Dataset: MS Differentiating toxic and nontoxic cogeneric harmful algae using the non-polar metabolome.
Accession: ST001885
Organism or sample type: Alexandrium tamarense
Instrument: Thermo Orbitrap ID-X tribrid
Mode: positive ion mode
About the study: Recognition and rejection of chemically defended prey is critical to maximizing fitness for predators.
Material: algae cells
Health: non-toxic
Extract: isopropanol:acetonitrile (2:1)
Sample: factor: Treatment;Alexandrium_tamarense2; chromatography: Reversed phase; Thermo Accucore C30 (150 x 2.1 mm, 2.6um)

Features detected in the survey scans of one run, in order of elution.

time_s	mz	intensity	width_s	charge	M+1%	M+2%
47	216.123	6.8e5	4	-	-	-
48	498.401	1.0e6	3	1	26	-
48	696.538	9.7e5	3	1	32	-
48	724.570	1.3e6	3	1	46	-
49	314.196	6.2e5	5	-	-	-
50	316.212	1.0e6	7	1	18	-
50	845.500	1.0e6	5	1	69	40
50	332.207	9.0e5	4	1	18	-
50	239.128	6.9e5	4	-	-	-
50	336.217	6.7e5	4	1	19	-
51	360.238	1.8e6	6	1	20	-
51	286.201	1.2e6	4	1	19	-
51	258.170	9.4e5	4	-	-	-
51	241.143	8.2e5	4	-	-	-
51	374.217	6.7e5	6	-	-	-
51	522.364	6.6e5	4	1	28	-
51	288.181	6.4e5	5	-	-	-
51	376.233	6.3e5	9	-	-	-
51	344.207	1.3e6	4	1	24	-
51	318.191	1.2e6	4	-	-	-
51	809.523	1.1e6	4	1	48	-
52	346.222	1.9e6	4	1	19	-
52	404.264	1.3e6	9	-	-	-
52	372.238	1.2e6	8	1	15	-
52	358.222	9.7e5	7	1	18	-
52	402.249	9.6e5	10	1	24	-
52	318.227	9.5e5	4	1	16	-
52	300.217	8.8e5	4	1	20	-
52	255.159	8.1e5	3	-	-	-
52	560.343	2.4e6	4	1	29	-
52	645.413	7.9e5	4	1	39	32
52	390.249	7.5e5	7	1	20	-
53	534.327	8.2e5	3	1	26	-
53	344.243	1.0e6	7	-	-	-
53	416.264	9.8e5	10	-	-	-
53	446.275	8.3e5	9	1	25	-
53	328.212	7.5e5	7	1	25	-
54	351.180	2.6e6	4	1	21	-
54	171.149	1.7e6	3	-	-	-
54	388.269	1.4e6	10	1	24	-
54	314.233	1.4e6	4	1	18	-
54	237.149	1.1e6	5	1	14	-
54	388.233	8.9e5	8	1	21	-
54	609.436	8.3e5	4	1	39	-
54	269.175	7.8e5	4	1	16	-
54	345.272	7.7e5	3	1	23	-
54	342.227	6.3e5	8	1	18	-
55	330.227	1.6e6	4	1	22	-
55	386.254	1.1e6	9	-	-	-
55	396.238	6.6e5	6	1	27	-
55	474.306	6.6e5	10	1	25	-
55	370.259	6.3e5	9	1	27	-
55	302.196	1.0e6	8	1	21	-
56	418.280	9.1e5	9	1	27	-
56	432.296	1.4e6	6	1	25	-
56	316.248	1.1e6	4	1	20	-
56	372.274	1.0e6	10	1	26	-
56	444.296	9.9e5	13	1	26	-
56	460.290	8.9e5	8	1	28	-
56	400.269	8.6e5	10	1	24	-
56	358.259	8.6e5	12	1	23	-
56	432.259	6.5e5	9	-	-	-
57	488.322	6.1e5	18	1	27	-
57	328.248	8.8e5	7	1	21	-
57	416.301	8.0e5	14	1	24	-
58	576.338	5.7e6	3	1	30	5
58	548.307	2.9e6	3	1	29	5
58	374.254	2.3e6	5	1	20	-
58	346.222	1.5e6	4	1	16	-
58	553.262	1.3e6	4	1	33	-
58	430.280	1.1e6	10	1	22	-
58	1049.771	6.0e5	3	1	74	-
59	550.335	3.6e6	4	1	31	-
59	685.444	3.1e6	3	1	42	32
59	588.374	3.0e6	4	1	33	-
59	667.434	1.3e6	3	1	34	29
59	631.457	7.7e5	7	1	42	-
59	730.502	7.0e5	3	1	43	32
59	666.494	6.1e5	4	1	47	-
60	510.342	8.2e5	3	1	34	-
60	402.285	7.2e5	18	-	-	-
60	286.238	7.2e5	3	-	-	-
60	428.301	6.9e5	14	-	-	-
60	384.274	6.5e5	11	-	-	-
60	524.322	6.7e5	4	1	27	-
61	342.264	9.4e5	8	1	19	-
61	386.290	1.3e6	8	1	18	-
61	578.369	8.7e5	7	-	-	-
61	199.180	7.8e5	3	-	-	-
61	420.296	6.2e5	4	1	20	-
62	965.714	8.0e5	3	1	47	20
62	344.243	1.0e6	5	1	22	-
63	649.467	2.2e6	4	1	40	9
63	671.449	1.8e6	4	1	36	10
63	576.353	6.0e5	5	1	37	-
63	694.525	1.0e6	7	1	48	-
64	446.311	5.1e6	4	1	26	-
64	488.358	1.1e6	4	1	24	-
64	351.217	1.0e6	4	1	31	-
64	383.243	9.3e5	4	1	27	-
64	472.327	8.5e5	11	1	32	-
64	608.329	7.4e5	4	1	33	-
64	423.235	7.3e5	4	1	29	-
64	300.253	6.6e5	4	1	18	-
64	502.374	6.3e5	4	1	31	-
66	269.295	1.2e6	4	1	22	-
66	646.437	1.4e6	3	1	40	-
66	330.264	8.7e5	4	1	18	-
66	690.464	8.0e5	3	1	37	-
67	558.385	3.1e6	3	1	26	6
67	602.411	2.2e6	3	1	25	4
67	780.526	6.2e5	4	1	50	15
67	514.359	3.2e6	3	1	26	-
67	470.332	2.9e6	4	1	22	-
68	426.306	1.7e6	3	1	22	-
68	382.280	1.1e6	3	-	-	-
68	410.311	7.0e5	3	1	28	-
68	516.332	1.5e6	3	1	31	-
68	702.494	1.0e6	3	1	37	8
68	488.301	7.1e5	3	1	21	-
68	1069.716	7.0e5	6	1	74	30
69	502.316	3.9e6	3	1	34	11
69	503.312	1.4e6	4	1	30	-
69	437.193	1.3e6	4	1	25	-
69	459.249	8.9e5	4	-	-	-
69	358.295	1.6e6	4	1	20	-
71	503.227	1.0e6	3	1	28	85
71	244.264	6.2e5	4	-	-	-
71	387.193	1.7e6	3	1	20	-
71	591.087	9.9e5	3	1	17	53
71	327.008	6.6e5	5	1	11	40
71	384.274	6.2e5	5	1	23	-
72	432.251	2.6e6	3	1	28	-
72	314.269	8.5e5	4	1	19	-
72	474.298	6.5e5	3	1	28	-
74	690.370	4.5e6	3	1	36	8
74	398.290	8.8e5	3	1	26	-
74	327.217	8.5e5	3	-	-	-
74	958.552	7.0e5	9	1	64	26
74	337.237	2.0e6	3	1	19	-
74	785.481	1.7e6	3	1	50	11
74	277.180	1.6e6	3	1	17	-
74	295.190	1.0e6	4	1	24	-
74	370.295	7.5e5	7	1	27	-
74	508.327	7.5e5	4	1	29	-
74	808.557	6.4e5	3	1	48	-
77	1121.659	2.6e6	3	1	57	15
77	1143.640	2.0e6	6	1	69	15
77	1138.685	8.9e5	4	1	73	23
78	400.306	2.8e6	3	1	26	-
78	414.321	2.1e6	8	1	27	6
78	249.149	1.0e6	3	1	18	-
78	309.206	2.8e6	3	1	19	-
78	281.175	1.8e6	3	1	17	-
78	349.199	1.2e6	4	1	20	-
78	313.201	1.2e6	3	1	19	-
79	697.341	3.1e6	3	1	36	7
79	720.417	1.2e6	3	1	35	13
79	1069.717	1.1e6	4	1	60	25
79	428.337	9.8e5	11	1	29	-
79	492.353	7.8e5	3	-	-	-
81	304.300	3.9e6	3	1	22	2
81	510.343	2.1e6	3	1	34	-
81	958.552	1.0e6	3	1	68	16
81	448.327	9.0e5	3	1	21	-
81	354.285	7.0e5	3	1	17	-
82	474.343	1.1e6	4	1	28	-
83	342.300	8.4e5	4	1	22	-
84	233.111	1.9e6	3	1	12	-
84	492.353	3.0e6	3	1	27	3
84	297.326	1.2e6	3	1	20	-
85	553.385	7.9e5	3	1	32	-
86	536.358	9.6e5	3	-	-	-
86	358.295	6.3e5	6	1	22	-
86	533.272	5.1e6	3	1	29	4
86	349.237	2.5e6	3	1	23	-
86	556.348	2.5e6	3	1	37	4
86	372.311	8.6e5	6	1	20	-
86	257.190	6.8e5	3	1	30	-
86	511.290	6.5e5	2	1	32	-
86	493.280	6.5e5	4	1	28	-
87	462.322	1.5e6	4	1	28	-
87	399.253	7.6e5	4	1	31	-
87	439.245	7.2e5	3	1	35	-
87	718.495	6.3e5	3	1	33	-
87	674.469	9.3e5	3	1	38	-
88	630.442	1.4e6	3	1	31	5
88	542.390	2.4e6	3	1	27	-
88	586.416	2.1e6	3	1	29	-
89	498.364	2.0e6	3	1	22	-
89	454.337	1.1e6	3	1	22	-
90	718.401	4.2e6	4	1	40	8
90	410.311	8.5e5	3	1	23	-
90	724.442	6.2e5	6	1	41	-
91	479.262	2.1e6	3	1	25	-
91	544.384	8.5e5	3	1	29	-
92	398.326	4.3e6	3	1	24	3
92	335.258	3.0e6	3	1	22	-
92	342.300	6.9e5	4	1	23	-
92	440.373	6.2e5	3	1	22	-
93	535.288	3.9e6	3	1	30	4
93	351.253	3.7e6	3	1	25	-
93	558.364	2.8e6	3	1	31	4
93	512.358	2.0e6	3	1	33	-
93	400.342	1.9e6	4	1	23	-
93	513.306	1.1e6	3	1	36	-
93	259.206	6.2e5	3	1	29	-
93	354.277	1.5e6	3	1	32	8
93	303.195	1.3e6	4	1	20	-
93	348.253	9.8e5	3	1	21	-
93	368.292	9.1e5	3	1	21	-
94	267.172	4.6e6	3	1	17	-
94	400.306	2.6e6	3	1	24	-
94	484.324	8.8e5	3	1	31	-
94	646.326	7.8e5	3	1	34	-
94	907.698	7.0e5	3	1	53	18
95	307.190	6.0e5	3	1	26	-
96	332.331	1.5e6	3	1	24	-
97	384.275	1.7e6	5	1	22	-
97	692.416	9.7e5	4	-	-	-
97	317.324	6.7e5	3	-	-	-
97	412.306	3.7e6	3	1	24	-
97	454.353	1.3e6	3	1	32	-
98	385.270	1.7e6	3	-	-	-
98	249.185	1.6e6	3	1	14	-
98	414.321	1.6e6	3	1	23	-
98	295.190	1.4e6	3	1	21	-
99	363.214	5.0e6	3	1	20	2
99	358.259	4.9e6	3	1	24	3
99	500.371	4.2e6	3	1	31	-
99	703.439	9.4e5	3	1	52	-
99	231.174	6.3e5	3	1	18	-
99	444.308	2.9e6	3	1	25	-
100	421.233	7.7e5	3	1	23	-
100	476.358	3.7e6	3	1	27	4
100	748.542	7.3e5	3	1	46	-
101	279.159	5.4e6	3	1	17	2
101	354.984	2.1e6	3	1	12	15
101	301.141	1.7e6	3	1	15	-
101	205.086	1.6e6	3	1	15	-
101	704.516	1.4e6	3	1	28	-
101	664.463	7.9e5	4	1	39	-
101	708.489	6.4e5	3	1	51	-
102	660.489	2.4e6	3	1	35	-
102	305.211	7.2e5	4	1	25	27
102	620.437	8.4e5	4	1	38	-
103	616.463	4.8e6	3	1	33	6
103	576.410	7.0e5	5	1	30	-
103	353.269	6.6e5	5	1	18	-
103	556.348	5.3e6	3	1	30	8
103	332.331	5.1e6	3	1	28	-
103	1123.740	2.7e6	3	1	74	30
103	1145.722	1.3e6	3	1	77	-
103	488.358	9.7e5	3	1	38	-
103	532.384	7.6e5	4	1	24	-
103	533.366	7.0e5	3	1	31	-
104	489.340	1.2e6	4	1	28	-
104	377.269	9.9e5	3	1	21	-
104	423.332	2.7e6	4	1	16	-
104	512.416	1.6e6	4	1	29	-
104	354.264	1.6e6	3	1	23	-
104	561.304	9.5e5	4	-	-	-
104	680.379	6.2e5	8	1	41	-
105	445.314	3.0e6	3	1	29	-
105	466.410	2.1e6	3	1	30	-
105	596.343	7.9e5	3	1	18	-
105	532.348	7.2e5	3	1	33	-
105	480.426	6.3e5	3	1	27	-
106	422.384	3.8e6	3	1	20	-
106	520.384	2.4e6	3	1	34	-
106	436.400	1.0e6	3	1	28	-
106	444.332	9.2e5	4	1	23	-
106	378.358	7.9e5	3	-	-	-
106	151.097	7.4e5	3	-	-	-
106	408.368	6.1e5	3	-	-	-
107	313.235	2.2e6	3	1	21	-
107	664.384	1.3e6	11	1	48	10
108	692.416	2.5e6	8	1	45	-
108	412.306	7.3e5	3	1	24	-
108	476.358	2.7e6	3	1	28	4
108	384.347	9.4e5	4	1	26	-
108	482.332	7.9e5	3	1	23	-
108	339.289	7.6e5	3	1	23	-
108	708.411	7.3e5	6	1	49	-
109	834.579	9.0e5	3	1	54	14
109	426.394	7.3e5	3	1	28	-
109	544.363	3.7e6	3	1	34	5
109	790.552	2.1e6	3	1	38	12
110	746.526	3.9e6	3	1	37	9
110	291.232	8.1e5	4	1	17	-
111	448.290	3.8e6	3	1	25	4
111	564.389	2.1e6	3	1	35	-
111	490.338	6.8e5	3	1	45	-
111	403.233	2.1e6	3	1	19	-
111	574.326	1.6e6	3	1	24	-
111	425.215	1.3e6	3	1	16	-
111	669.340	7.2e5	4	1	38	-
112	575.377	9.3e5	3	1	29	-
112	395.277	9.1e5	4	1	24	-
112	731.467	8.9e5	3	1	53	-
112	854.584	8.6e5	3	1	50	16
112	351.253	7.8e5	3	1	21	-
112	598.453	7.2e5	3	1	34	22
112	373.235	6.3e5	2	-	-	-
112	619.403	6.2e5	3	-	-	-
113	554.426	1.2e6	3	1	33	-
113	810.557	1.2e6	3	1	45	-
113	722.505	2.4e6	3	1	33	8
113	766.531	1.8e6	3	1	47	14
113	531.350	1.7e6	3	1	29	-
113	487.324	1.6e6	3	1	29	-
113	329.209	6.6e5	4	-	-	-
114	438.343	5.5e6	4	1	26	-
114	512.356	2.7e6	3	1	33	-
114	352.285	2.2e6	3	1	24	-
114	275.201	1.2e6	4	1	23	-
114	510.400	1.2e6	3	1	29	16
114	712.442	9.8e5	6	1	47	13
114	534.400	7.3e5	4	1	44	-
114	641.188	2.8e6	3	1	42	18
114	678.479	2.5e6	3	1	35	6
114	394.316	2.4e6	3	1	25	-
114	466.374	1.7e6	3	1	26	-
114	443.298	1.6e6	3	1	24	-
114	422.348	1.5e6	3	1	15	-
114	377.290	1.2e6	3	1	18	-
114	808.591	8.5e5	3	1	48	-
114	825.557	8.3e5	6	1	52	-
115	634.453	2.6e6	3	1	38	7
115	399.272	1.4e6	3	1	20	-
115	279.232	1.3e6	3	1	24	-
115	319.224	1.0e6	3	1	20	-
115	227.201	9.2e5	3	1	14	-
115	582.364	8.9e5	3	1	36	-
115	339.289	7.4e5	3	1	25	-
115	590.426	3.0e6	3	1	33	4
115	297.242	1.6e6	3	1	21	-
115	342.300	9.5e5	3	1	24	-
116	607.183	4.1e6	4	1	40	14
116	702.442	2.7e6	3	1	42	11
116	546.400	2.2e6	3	1	33	-
116	685.251	1.9e6	4	1	47	17
116	730.474	1.2e6	3	1	47	-
116	625.193	1.2e6	4	1	40	19
116	391.263	1.2e6	3	1	23	-
116	581.399	1.1e6	5	1	56	11
116	360.362	1.1e6	3	1	26	-
116	707.398	1.1e6	3	1	36	-
116	647.175	7.8e5	4	1	48	-
116	1249.379	6.2e5	3	1	106	54
117	502.374	2.1e6	3	1	24	-
117	492.353	7.9e5	3	1	21	-
117	397.331	6.4e5	6	1	26	-
118	442.389	1.4e6	4	1	30	-
118	458.348	1.1e6	3	1	27	-
118	456.368	4.6e6	2	1	27	-
118	470.384	2.9e6	3	1	24	-
118	369.264	1.9e6	3	1	22	-
118	386.290	1.4e6	3	1	25	-
118	341.247	9.2e5	4	1	30	-
118	400.342	8.1e5	5	1	24	-
118	391.246	8.1e5	2	1	23	-
118	305.211	6.7e5	3	-	-	-
119	337.237	2.0e6	3	1	23	8
119	325.358	1.3e6	2	1	30	-
119	402.300	1.2e6	2	1	35	-
119	365.269	1.2e6	3	1	18	-
119	357.242	1.6e6	3	1	24	-
120	840.478	1.2e6	4	1	46	-
120	590.390	1.1e6	4	1	28	-
121	1001.722	4.9e6	3	1	60	21
121	173.448	9.8e5	3	-	-	-
121	571.342	6.6e5	6	-	-	-
121	574.395	1.7e6	8	1	47	-
122	648.891	3.8e6	3	1	17	-
122	1278.745	3.2e6	3	1	104	50
122	963.567	3.0e6	3	2	134	-
122	535.321	2.3e6	3	1	37	-
122	630.379	1.4e6	4	-	-	-
122	614.484	1.1e6	6	-	-	-
122	570.358	8.1e5	3	-	-	-
122	658.510	7.8e5	6	-	-	-
122	173.449	7.5e5	2	-	-	-
122	604.406	7.0e5	3	-	-	-
122	702.536	6.9e5	3	1	29	-
122	311.294	6.5e5	3	-	-	-
124	526.431	1.5e6	5	-	-	-
124	570.458	1.2e6	5	-	-	-
124	482.405	1.1e6	6	1	44	35
124	602.426	7.8e5	6	1	42	-
124	309.242	2.2e6	6	1	18	-
124	719.471	9.4e5	4	1	22	-
124	644.494	7.3e5	3	1	33	-
125	516.389	2.8e6	4	1	27	-
125	588.411	1.5e6	4	1	32	-
125	391.263	1.3e6	3	1	29	-
125	438.379	9.8e5	6	1	30	-
125	600.468	8.7e5	3	1	45	-
125	556.442	9.5e5	3	1	37	-
125	607.183	8.5e5	3	1	37	-
